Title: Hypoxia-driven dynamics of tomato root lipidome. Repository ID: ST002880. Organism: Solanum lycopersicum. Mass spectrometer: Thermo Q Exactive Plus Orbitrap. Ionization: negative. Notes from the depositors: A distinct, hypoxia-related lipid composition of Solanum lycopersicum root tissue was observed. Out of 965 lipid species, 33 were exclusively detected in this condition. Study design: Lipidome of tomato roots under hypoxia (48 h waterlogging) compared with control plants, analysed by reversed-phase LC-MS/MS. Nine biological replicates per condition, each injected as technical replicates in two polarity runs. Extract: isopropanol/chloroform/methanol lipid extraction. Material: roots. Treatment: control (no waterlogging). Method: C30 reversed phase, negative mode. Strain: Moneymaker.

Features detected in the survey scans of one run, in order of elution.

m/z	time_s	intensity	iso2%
146.9220	1566	1.1e5	-
313.0785	1566	7.4e4	-
127.0387	1566	5.6e4	-
206.8501	1567	1.6e5	-
180.8586	1567	5.4e4	-
212.8490	1569	2.6e5	-
209.8492	1569	1.9e5	-
211.8501	1569	1.0e5	-
210.8483	1570	1.8e5	-
208.8481	1570	1.4e5	-
143.0702	1570	5.8e4	-
113.0224	1572	2.0e5	-
336.8555	1573	1.8e5	-
333.8558	1573	1.2e5	-
927.7293	1574	2.2e5	19
330.8568	1574	1.0e5	65
112.9799	1575	2.4e5	-
695.6346	1575	1.1e5	18
135.8935	1575	8.7e4	-
214.8509	1576	1.1e5	-
129.0180	1576	8.5e4	-
338.8576	1576	7.4e4	-
113.0235	1577	2.3e5	-
214.8458	1577	9.2e4	-
145.0858	1578	7.5e4	-
667.6032	1578	5.6e4	-
112.9450	1579	2.2e5	-
113.0244	1579	7.8e4	-
150.8884	1579	6.4e4	-
915.7295	1579	2.5e5	23
239.0594	1580	9.2e4	-
313.0785	1580	7.1e4	-
335.8559	1582	7.9e4	-
200.8581	1583	1.6e5	-
334.8546	1583	1.4e5	-
214.9086	1583	7.2e4	-
274.8957	1583	5.6e4	-
210.9158	1584	1.3e5	-
317.0057	1584	8.0e4	-
131.0700	1584	6.9e4	-
112.9801	1586	2.3e5	-
280.8982	1587	3.5e5	-
294.9502	1587	3.5e5	-
213.9101	1587	2.4e5	-
927.7294	1587	1.8e5	28
243.9527	1587	7.6e4	-
234.9235	1587	6.7e4	-
249.9636	1589	1.8e5	-
329.9015	1589	6.4e4	-
158.8920	1589	6.0e4	-
290.8656	1591	2.0e5	-
146.9647	1591	1.4e5	-
799.6969	1591	1.3e5	-
184.8889	1591	1.2e5	75
159.8928	1591	1.1e5	-
192.8557	1591	9.1e4	-
189.8881	1591	8.5e4	-
292.8677	1591	8.2e4	-
289.8662	1591	7.7e4	-
341.8572	1591	7.3e4	-
194.8774	1591	5.8e4	-
262.9116	1591	5.7e4	-
220.8769	1593	4.6e5	-
216.8790	1593	4.3e5	-
219.8781	1593	4.1e5	-
239.0594	1593	3.1e5	-
218.8773	1593	2.8e5	-
224.8798	1593	2.8e5	-
221.8783	1593	2.6e5	-
261.9141	1593	2.2e5	-
190.8875	1593	2.1e5	-
313.0785	1593	2.0e5	-
163.8392	1593	2.0e5	-
154.9725	1593	1.9e5	-
293.0491	1593	1.7e5	-
162.8923	1593	1.6e5	-
165.8363	1593	1.5e5	-
190.8585	1593	1.5e5	-
146.9222	1593	1.5e5	-
188.8869	1593	1.4e5	-
170.8322	1593	1.3e5	-
264.9343	1593	1.3e5	-
241.8562	1593	1.2e5	-
165.0399	1593	1.1e5	-
260.9162	1593	1.1e5	-
236.0826	1593	1.0e5	-
195.0243	1593	9.6e4	-
223.0279	1593	9.0e4	-
144.0266	1593	8.9e4	-
168.8352	1593	8.8e4	-
243.8533	1593	8.4e4	-
359.0841	1593	8.3e4	-
285.0653	1593	8.2e4	-
173.8681	1593	8.0e4	-
196.8781	1593	7.9e4	-
183.8970	1593	7.4e4	-
192.8896	1593	7.3e4	-
129.9744	1593	6.9e4	-
164.8943	1593	6.9e4	-
251.8851	1593	6.1e4	-
167.8332	1593	5.7e4	-
157.0108	1593	5.7e4	-
193.8787	1593	5.5e4	-
224.9988	1593	5.4e4	-
104.6402	1597	5.5e4	-
683.6348	1599	2.9e5	15
112.9802	1599	2.1e5	-
915.7295	1601	3.4e5	22
112.9456	1601	2.0e5	-
214.8458	1601	7.7e4	-
929.7451	1605	9.8e4	-
239.0594	1605	8.5e4	-
313.0786	1605	7.8e4	-
113.0226	1606	1.9e5	-
165.8363	1606	7.4e4	-
280.8982	1608	3.2e5	-
220.8769	1608	2.8e5	-
146.9647	1608	1.2e5	-
154.9725	1608	1.1e5	-
184.8889	1608	8.8e4	-
163.8392	1608	8.0e4	-
195.0242	1608	7.2e4	-
264.9343	1608	6.2e4	-
144.0266	1608	6.1e4	-
293.0490	1608	5.9e4	-
113.0227	1614	2.4e5	-
929.7452	1614	1.9e5	23
112.9802	1615	2.4e5	-
112.9444	1615	1.7e5	-
150.8884	1615	9.5e4	-
239.0594	1615	7.6e4	-
313.0785	1615	6.1e4	-
258.9006	1617	3.7e5	-
156.9799	1617	2.6e5	-
118.9228	1617	2.2e5	-
113.0238	1617	2.1e5	-
336.8555	1617	1.5e5	44
200.8581	1617	1.3e5	-
334.8546	1617	1.3e5	-
330.8569	1617	1.1e5	74
335.8559	1617	8.8e4	-
214.9086	1617	8.3e4	-
317.0057	1617	8.0e4	-
259.9005	1617	7.8e4	-
333.8558	1618	1.1e5	-
112.9454	1619	2.1e5	-
170.8322	1622	1.1e5	-
144.0265	1622	6.9e4	-
172.8292	1622	6.2e4	-
129.9744	1622	6.0e4	-
180.9721	1623	4.4e5	-
220.8769	1623	3.3e5	-
149.9357	1623	2.9e5	-
219.8781	1623	2.8e5	-
216.8790	1623	2.8e5	-
154.9725	1623	2.1e5	-
929.7451	1623	1.9e5	-
224.8798	1623	1.9e5	-
218.8773	1623	1.6e5	-
195.0243	1623	1.6e5	-
163.8392	1623	1.2e5	-
264.9343	1623	1.0e5	-
165.8363	1623	1.0e5	-
293.0491	1623	9.1e4	-
168.8352	1623	8.9e4	-
187.8879	1623	8.8e4	-
188.8870	1623	8.8e4	-
196.8782	1623	7.7e4	-
192.8895	1623	5.8e4	-
194.8774	1623	5.6e4	-
186.8871	1623	5.4e4	-
113.0226	1625	2.0e5	-
239.0594	1625	1.4e5	-
313.0785	1625	9.1e4	-
113.0238	1628	1.5e5	-
146.9222	1628	1.0e5	-
112.9803	1632	2.2e5	-
112.9455	1632	2.0e5	-
243.8533	1636	9.1e4	-
348.8856	1637	5.4e4	-
280.8982	1638	4.1e5	-
711.6660	1638	3.1e5	14
113.0228	1638	2.4e5	-
241.8562	1638	1.5e5	-
146.9647	1638	1.2e5	-
384.9352	1638	1.1e5	-
243.9528	1638	1.1e5	-
292.8677	1638	1.1e5	-
146.9222	1638	1.0e5	-
234.9235	1638	1.0e5	-
317.0057	1638	9.3e4	-
226.9627	1640	7.7e4	-
112.9800	1642	2.0e5	-
112.9808	1642	1.7e5	-
943.7605	1645	3.3e5	20
957.7761	1648	3.6e5	23
228.9053	1649	3.7e5	-
146.9222	1653	7.4e4	-
239.0595	1655	8.0e4	-
313.0785	1655	6.0e4	-
